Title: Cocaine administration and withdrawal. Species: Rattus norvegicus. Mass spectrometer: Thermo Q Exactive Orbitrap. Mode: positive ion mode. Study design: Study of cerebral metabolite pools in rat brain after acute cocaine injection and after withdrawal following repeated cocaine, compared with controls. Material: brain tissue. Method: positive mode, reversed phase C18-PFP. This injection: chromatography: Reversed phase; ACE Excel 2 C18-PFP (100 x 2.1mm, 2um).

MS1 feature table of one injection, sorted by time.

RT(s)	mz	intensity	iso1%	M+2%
178	822.4	3.8e4	-	-
178	693.6	3.7e4	-	-
178	666.2	3.5e4	-	-
178	549.6	3.5e4	-	-
179	817.1	1.1e5	-	-
179	813.8	9.5e4	-	-
179	843.1	8.7e4	-	-
179	867.6	5.5e4	68	-
179	742.8	5.3e4	-	-
179	885.3	4.9e4	78	-
179	262.1	4.3e4	-	-
179	543.0	3.9e4	-	-
179	894.8	3.8e4	-	-
179	484.4	3.3e4	-	-
179	848.7	3.0e4	-	-
179	851.0	1.2e5	-	-
179	812.1	8.1e4	-	-
179	695.7	7.6e4	-	-
179	254.1	6.5e4	-	-
179	580.1	6.3e4	47	-
179	842.8	6.3e4	69	-
179	510.9	5.9e4	-	-
179	243.1	5.5e4	-	-
179	716.6	5.0e4	-	-
179	852.9	4.6e4	62	-
179	652.0	4.5e4	-	-
179	538.1	3.0e4	-	-
179	632.7	1.2e5	-	-
179	722.2	8.4e4	-	-
179	730.2	7.8e4	-	-
179	689.0	7.1e4	-	-
179	671.2	4.6e4	-	-
179	696.1	3.9e4	-	-
179	564.7	3.8e4	-	-
179	606.5	3.8e4	-	-
179	672.2	3.6e4	-	-
180	591.7	8.3e4	-	-
180	684.5	7.7e4	58	-
180	710.4	6.5e4	-	-
180	758.7	6.1e4	-	-
180	984.3	5.9e4	-	-
180	726.1	3.6e4	-	-
180	862.2	3.5e4	-	-
180	631.0	7.5e4	-	-
180	559.8	7.3e4	-	-
180	601.3	6.8e4	-	-
180	841.1	6.2e4	-	-
180	688.3	6.0e4	-	-
180	609.2	6.0e4	-	-
180	856.8	5.2e4	49	-
180	725.5	4.9e4	-	-
180	692.8	3.7e4	-	-
180	826.3	3.6e4	-	-
180	704.7	3.4e4	-	-
180	707.4	3.4e4	-	-
180	691.4	3.3e4	-	-
180	859.0	3.2e4	-	-
181	633.7	1.1e5	-	-
181	594.0	5.4e4	-	-
181	841.6	4.9e4	-	-
181	806.0	4.4e4	-	-
181	280.3	4.0e4	-	-
181	949.8	3.6e4	-	-
181	635.2	3.5e4	-	-
181	237.2	1.4e5	25	-
181	711.6	9.5e4	-	-
181	216.2	9.4e4	-	-
181	346.2	7.5e4	-	-
181	745.0	6.2e4	-	-
181	838.7	5.2e4	-	-
181	607.4	5.1e4	-	-
181	948.0	4.4e4	73	-
181	347.3	4.3e4	-	-
181	989.4	3.3e4	-	-
181	825.4	3.1e4	-	-
181	211.2	9.6e4	-	-
181	711.2	9.1e4	-	-
181	569.4	7.2e4	-	-
181	730.9	6.5e4	60	-
181	614.5	5.7e4	-	-
181	785.3	5.5e4	-	-
181	974.4	5.3e4	-	-
181	782.7	5.3e4	-	-
181	762.9	5.0e4	-	-
181	837.1	4.8e4	81	-
181	985.8	4.6e4	-	-
181	779.3	4.2e4	-	-
181	855.1	3.7e4	61	-
181	462.2	3.6e4	-	-
181	225.2	3.6e4	-	-
181	648.1	3.5e4	-	-
181	632.3	3.4e4	-	-
181	986.5	3.2e4	74	-
181	359.3	3.2e4	-	-
181	349.2	3.1e4	-	-
182	673.8	1.2e5	-	-
182	603.1	8.5e4	-	-
182	763.4	5.9e4	-	-
182	756.8	5.8e4	-	-
182	611.3	4.9e4	-	-
182	628.9	4.8e4	-	-
182	808.0	4.6e4	-	-
182	358.3	4.4e4	-	-
182	812.6	4.2e4	-	-
182	999.6	3.7e4	-	-
182	872.1	3.6e4	-	-
182	647.1	3.4e4	-	-
182	543.6	1.0e5	-	-
182	739.8	8.0e4	-	-
182	628.3	5.4e4	-	-
182	636.7	5.0e4	-	-
182	608.4	4.6e4	-	-
182	898.2	4.5e4	-	-
182	966.9	3.5e4	-	-
182	691.8	3.1e4	-	-
182	815.1	3.1e4	-	-
183	679.1	1.4e5	51	-
183	897.6	1.3e5	-	-
183	673.3	1.3e5	-	-
183	765.5	1.2e5	-	-
183	704.5	1.0e5	-	-
183	905.2	8.5e4	44	-
183	636.1	7.6e4	-	-
183	905.8	7.5e4	50	-
183	938.7	7.4e4	36	-
183	756.1	7.3e4	-	-
183	778.4	7.2e4	-	-
183	970.1	6.2e4	-	-
183	714.8	5.9e4	-	-
183	777.4	5.6e4	-	-
183	563.8	5.4e4	-	-
183	503.2	4.8e4	-	-
183	950.5	4.4e4	-	-
183	847.7	4.3e4	-	-
183	759.7	4.2e4	-	-
183	990.2	4.1e4	60	-
183	657.2	3.8e4	-	-
183	571.8	3.6e4	-	-
183	807.4	3.6e4	-	-
183	337.4	3.1e4	-	-
183	780.6	7.9e4	-	-
183	666.3	4.3e4	-	-
183	804.5	4.1e4	-	-
183	829.6	3.9e4	-	-
183	659.9	3.7e4	-	-
183	677.7	3.6e4	-	-
183	827.1	3.4e4	-	-
183	650.0	3.1e4	-	-
183	781.6	9.4e4	-	-
183	777.9	9.3e4	-	-
183	811.2	8.5e4	-	-
183	769.2	7.5e4	-	-
183	788.6	7.5e4	-	-
183	773.1	6.1e4	-	-
183	780.0	6.0e4	-	-
183	550.2	5.6e4	-	-
183	612.7	5.4e4	-	-
183	332.3	5.2e4	-	-
183	854.4	5.0e4	-	-
183	718.7	4.2e4	-	-
183	802.3	3.5e4	-	-
183	952.5	3.3e4	-	-
184	641.4	1.5e5	-	-
184	854.9	1.1e5	64	-
184	772.6	1.1e5	33	-
184	232.1	4.7e4	-	-
184	649.0	4.1e4	-	-
184	973.8	4.0e4	-	-
184	995.9	4.0e4	-	-
184	907.2	3.9e4	-	-
184	689.4	3.8e4	64	-
184	703.2	3.6e4	-	-
184	128.2	3.5e4	-	-
184	757.3	3.5e4	-	-
184	674.5	3.4e4	-	-
184	904.2	3.3e4	-	-
184	872.5	3.3e4	-	-
184	617.5	1.2e5	24	-
184	931.5	7.0e4	-	-
184	867.8	6.7e4	-	-
184	720.3	5.4e4	-	-
184	653.5	4.9e4	68	-
184	481.4	4.6e4	-	-
184	825.7	3.7e4	-	-
184	731.4	3.3e4	-	-
184	882.8	3.2e4	-	-
185	795.7	5.9e4	-	-
185	719.7	5.9e4	-	-
185	999.6	5.1e4	-	-
185	599.9	4.5e4	-	-
185	998.6	3.2e4	-	-
185	867.2	1.1e5	-	-
185	821.6	7.8e4	-	-
185	764.1	5.8e4	-	-
185	784.8	4.7e4	-	-
185	658.9	4.0e4	-	-
185	411.3	3.6e4	-	-
185	859.8	3.6e4	-	-
185	264.3	3.1e4	-	-
186	650.7	8.8e4	-	-
186	776.4	7.9e4	-	-
186	174.2	6.6e4	-	-
186	924.6	5.4e4	-	-
186	857.7	4.0e4	-	-
186	832.3	3.9e4	-	-
186	261.2	3.5e4	-	-
186	698.7	3.4e4	-	-
186	892.5	3.3e4	-	-
186	637.1	3.0e4	-	-
186	749.5	1.0e5	-	-
186	616.5	9.4e4	-	-
186	735.5	8.6e4	-	-
186	980.5	8.4e4	-	-
186	818.8	8.2e4	42	-
186	777.1	7.1e4	-	-
186	801.5	5.8e4	-	-
186	600.3	5.2e4	-	-
186	798.4	4.9e4	-	-
186	536.1	3.1e4	-	-
186	613.7	3.0e4	-	-
186	671.3	3.0e4	-	-
186	774.4	1.2e5	39	-
186	608.8	1.1e5	-	-
186	750.3	1.1e5	-	-
186	816.9	5.5e4	-	-
186	817.8	5.4e4	-	-
186	809.4	5.3e4	-	-
186	621.6	5.3e4	64	-
186	844.9	5.1e4	-	-
186	273.1	4.2e4	-	-
186	585.0	4.0e4	-	-
186	796.7	3.9e4	-	-
186	954.3	3.9e4	-	-
186	636.6	3.7e4	-	-
186	883.3	3.4e4	-	-
187	763.7	1.0e5	-	-
187	711.6	8.4e4	40	-
187	828.5	6.4e4	-	-
187	977.0	6.2e4	-	-
187	853.9	6.1e4	-	-
187	637.5	4.2e4	-	-
187	852.0	3.2e4	-	-
187	138.2	1.1e5	-	-
187	586.2	9.9e4	-	-
187	267.1	8.9e4	-	-
187	449.1	8.8e4	-	-
187	171.0	8.6e4	-	-
187	785.5	7.0e4	-	-
187	976.6	6.9e4	29	-
187	306.1	5.6e4	-	-
187	827.6	5.5e4	-	-
187	803.2	5.4e4	-	-
187	156.1	5.3e4	-	-
187	835.5	4.6e4	-	-
187	746.3	4.4e4	-	-
187	954.7	4.3e4	-	-
187	553.8	4.1e4	-	-
187	670.1	4.1e4	-	-
187	827.0	3.9e4	-	-
187	957.5	3.8e4	-	-
187	918.7	3.3e4	-	-
187	545.5	3.2e4	-	-
187	694.3	3.0e4	-	-
187	968.5	1.5e5	46	23
187	726.7	1.4e5	49	-
187	455.0	1.4e5	-	-
187	976.2	1.2e5	16	-
187	701.2	8.6e4	-	-
187	948.3	8.2e4	-	-
187	621.2	7.4e4	-	-
187	829.3	7.4e4	64	-
187	836.0	5.3e4	72	-
187	155.2	5.1e4	-	-
187	348.0	5.0e4	-	-
187	738.2	4.8e4	-	-
187	805.5	4.6e4	-	-
187	685.2	4.5e4	-	-
187	791.2	4.3e4	-	-
187	710.9	4.3e4	-	-
187	277.2	4.2e4	-	-
187	941.8	4.0e4	-	-
187	864.3	3.7e4	-	-
187	707.2	3.3e4	-	-
187	687.6	3.2e4	-	-
187	975.2	3.2e4	-	-
187	882.3	3.1e4	-	-
188	628.8	4.2e4	-	-
188	825.2	3.9e4	-	-
188	346.1	3.9e4	-	-
188	683.6	3.6e4	-	-
188	874.9	3.4e4	88	-
188	860.9	3.2e4	-	-
188	638.7	4.8e4	-	-
188	684.3	4.4e4	-	-
188	188.1	4.3e4	-	-
188	581.1	3.9e4	43	-
188	847.6	3.1e4	-	-
189	172.2	5.6e4	-	-
189	718.1	5.4e4	34	-
189	784.2	4.0e4	-	-
189	304.1	3.3e4	-	-
189	506.3	3.1e4	-	-
189	926.2	9.9e4	22	-
189	908.6	8.3e4	-	-
189	228.1	4.7e4	-	-
189	565.0	4.7e4	-	-
189	144.3	4.1e4	-	-
189	927.7	3.8e4	56	-
189	849.6	3.8e4	-	-
189	963.7	3.5e4	-	-
189	850.7	3.4e4	-	-
189	922.8	3.4e4	-	-
189	298.1	3.3e4	-	-
189	931.0	3.1e4	-	-
189	779.4	3.1e4	-	-
189	293.2	8.8e4	29	-
189	249.2	8.8e4	-	-
189	756.9	6.6e4	-	-
189	909.3	6.3e4	76	-
189	594.3	5.5e4	-	-
189	901.0	4.1e4	-	-
189	796.2	3.9e4	-	-
189	511.8	3.5e4	-	-
189	768.9	3.4e4	-	-
189	992.7	3.1e4	-	-
189	944.4	3.0e4	-	-
190	960.2	1.1e5	-	-
190	907.8	4.4e4	-	-
190	728.6	4.2e4	-	-
190	740.3	3.3e4	-	-
190	751.7	9.0e4	-	-
190	896.6	5.9e4	44	-
190	755.1	5.2e4	-	-
190	935.6	4.4e4	-	-
190	724.9	4.3e4	-	-
190	748.5	4.0e4	-	-
190	582.7	3.2e4	-	-
191	736.2	6.4e4	-	-
191	737.1	5.8e4	-	-
191	981.3	5.6e4	58	-
191	754.0	4.9e4	-	-
191	841.7	4.9e4	-	-
191	961.3	4.9e4	-	-
191	359.3	4.4e4	-	-
191	688.2	3.9e4	-	-
191	592.7	3.5e4	-	-
191	840.1	3.2e4	-	-
191	319.3	1.0e5	34	-
191	263.3	8.5e4	-	-
191	661.5	3.1e4	-	-
192	174.2	1.4e5	-	-
192	232.1	5.8e4	-	-
192	730.1	4.4e4	49	-
192	735.0	4.3e4	-	-
192	362.2	3.8e4	-	-
192	760.0	3.8e4	-	-
192	907.2	3.7e4	-	-
192	747.3	3.5e4	-	-
192	839.4	3.5e4	-	-
192	191.1	3.1e4	-	-
192	815.7	1.2e5	23	-
192	915.4	5.9e4	-	-
192	881.4	5.0e4	-	-
192	986.7	3.4e4	-	-
192	826.4	3.3e4	-	-
192	143.2	3.2e4	-	-
192	882.0	3.0e4	-	-
193	721.2	8.8e4	-	-
193	853.8	8.6e4	-	-
193	588.0	8.2e4	-	-
193	815.4	6.9e4	39	-
193	791.7	6.4e4	64	-
193	712.5	6.4e4	-	-
193	770.5	5.6e4	-	-
193	788.5	5.2e4	-	-
193	588.6	4.5e4	-	-
193	908.3	4.4e4	-	-
193	816.3	3.9e4	-	-
193	809.8	3.8e4	-	-
193	749.9	3.5e4	-	-
193	313.2	3.3e4	-	-
193	916.0	3.3e4	85	-
193	616.7	5.7e4	-	-
193	583.4	3.5e4	60	-
193	912.6	3.3e4	-	-
193	828.7	3.0e4	-	-
193	604.6	3.0e4	-	-
193	809.1	9.0e4	32	-
193	495.2	5.2e4	-	-
193	89.3	4.7e4	-	-
193	705.5	3.9e4	48	-
193	780.3	3.8e4	-	-
193	706.1	3.6e4	62	-
193	496.3	3.6e4	-	-
193	911.5	3.1e4	-	-
194	697.9	5.3e4	-	-
194	762.2	4.8e4	-	-
194	814.1	4.3e4	-	-
194	939.5	3.9e4	-	-
194	701.8	3.7e4	-	-
